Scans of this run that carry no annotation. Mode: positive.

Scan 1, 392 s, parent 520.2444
520.2446	100
520.3146	1

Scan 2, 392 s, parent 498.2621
118.0650	4
119.0466	8
137.0575	4
147.0403	11
155.0239	24
164.0699	13
165.0547	8
165.0770	4
172.0513	4
182.0368	6
183.0219	9
185.0170	9
200.0511	5
201.0307	4
242.0540	5
260.0710	8
262.0640	5
370.2274	4
378.2192	13
380.2173	5
388.2118	4
406.2171	13
424.2209	9
466.2353	100
467.2389	46
468.2339	32
469.2346	11
498.2635	21

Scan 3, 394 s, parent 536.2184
131.0874	5
213.0343	6
264.9307	7
278.1833	5
301.2799	6
373.9872	6
411.8904	5
422.8564	5
451.3097	6
470.8264	7
478.2707	6
481.1826	5
525.1701	6
536.2134	100

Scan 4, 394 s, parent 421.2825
105.0704	7
145.9424	6
155.0288	6
156.9902	7
168.0530	7
169.0419	7
186.0708	6
220.9380	6
223.9331	6
260.1546	5
275.1278	6
278.1103	8
295.1929	6
304.1576	6
308.9141	5
330.8672	6
357.8306	6
392.2360	31
393.1244	7
419.1771	4
419.2722	15
421.2813	100

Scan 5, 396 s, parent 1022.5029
520.2435	93
520.4260	1
521.2456	53
522.0545	2
522.2419	100
522.4271	1
523.1785	1
523.2438	33
524.2473	6
524.5056	1
524.8246	1
525.2513	2

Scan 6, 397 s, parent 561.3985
145.1001	13
149.0853	12
164.0662	9
185.0405	12
220.9328	11
226.9101	10
226.9521	14
250.1794	8
258.0315	9
291.1861	11
308.8731	10
308.9081	8
325.9990	9
350.1367	8
351.1317	10
384.2266	11
392.2186	8
404.8492	8
421.1774	9
426.1917	8
445.1718	10
445.7851	9
454.2164	8
466.7342	9
482.2457	9
521.0022	10
559.3046	11
561.3959	100

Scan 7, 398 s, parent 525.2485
145.1025	2
175.0797	2
198.0596	3
253.0681	3
268.0050	3
270.3234	3
271.1028	2
286.8450	3
293.1797	3
317.1797	3
325.3166	3
356.2072	3
370.2336	2
378.2304	3
395.3149	3
402.1985	2
413.0033	2
414.2703	3
446.2643	2
462.2174	3
463.4506	3
485.1128	3
522.0385	2
522.2407	100
523.2454	79
523.3353	3
523.3718	4
523.4219	2

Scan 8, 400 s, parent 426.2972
121.0690	8
127.0093	8
169.0431	9
178.0630	12
194.0865	9
194.9072	8
205.0529	8
213.0317	13
230.0572	15
231.0574	8
232.0590	23
264.1807	8
288.9272	12
331.3539	9
357.0343	10
360.8994	8
381.2093	8
384.8201	9
385.1833	11
392.2358	21
393.2311	10
394.1961	10
395.2677	11
423.3453	9
424.0089	10
424.2227	17
424.2650	8
426.2968	100

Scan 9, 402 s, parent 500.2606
140.1468	6
147.1125	6
155.0266	10
164.0700	11
164.0941	7
165.0099	10
169.0957	6
172.0642	6
183.0216	9
226.9491	6
227.9365	6
242.0585	7
260.0660	7
260.2068	7
328.2328	8
362.9323	7
370.2465	18
378.2195	15
391.1746	6
417.2895	7
424.2585	6
466.2334	80
467.2369	36
468.2320	22
469.2328	22
470.2450	10
498.2585	21
500.2607	100

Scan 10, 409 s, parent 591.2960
122.0650	6
226.9397	5
249.1412	4
265.0186	6
285.1011	5
300.9212	5
301.1457	5
311.9900	4
334.2868	4
378.2956	4
394.8039	4
399.1779	4
406.6927	5
458.2670	5
477.8319	4
496.9490	5
497.0023	4
522.2349	9
522.2968	5
523.3708	4
543.2721	5
554.9221	6
588.2255	6
588.2629	7
588.6806	4
589.2297	9
589.2795	4
591.2921	100

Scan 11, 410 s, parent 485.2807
106.0031	6
148.0760	7
165.0695	6
184.1453	8
185.0945	10
207.0754	9
227.9725	5
228.0657	11
304.2290	6
334.2691	5
338.2092	13
339.2142	10
354.8822	7
357.1467	7
371.1570	8
395.0655	6
395.8888	9
415.1780	6
418.2332	7
418.8847	6
421.0056	6
421.2670	7
437.2369	6
448.8620	6
453.8006	7
483.1594	8
483.2862	14
485.2803	100

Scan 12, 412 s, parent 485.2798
105.0790	6
166.0224	5
191.0036	6
228.0721	6
236.0946	5
250.2197	12
283.1372	5
294.8215	5
304.2214	7
312.2018	6
338.2026	6
339.2165	9
345.2383	6
365.1315	5
371.1690	6
399.2865	5
424.1731	5
442.3213	6
444.8406	5
453.2534	6
471.2129	5
483.2797	31
485.2783	100

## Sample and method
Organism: Cyanobacteria
Instrument: maXis
Preparation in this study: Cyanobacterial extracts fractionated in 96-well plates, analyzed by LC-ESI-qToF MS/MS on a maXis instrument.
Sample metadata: method: LC-ESI-qToF MS/MS, maXis
Study: Cyanobacteria
MassIVE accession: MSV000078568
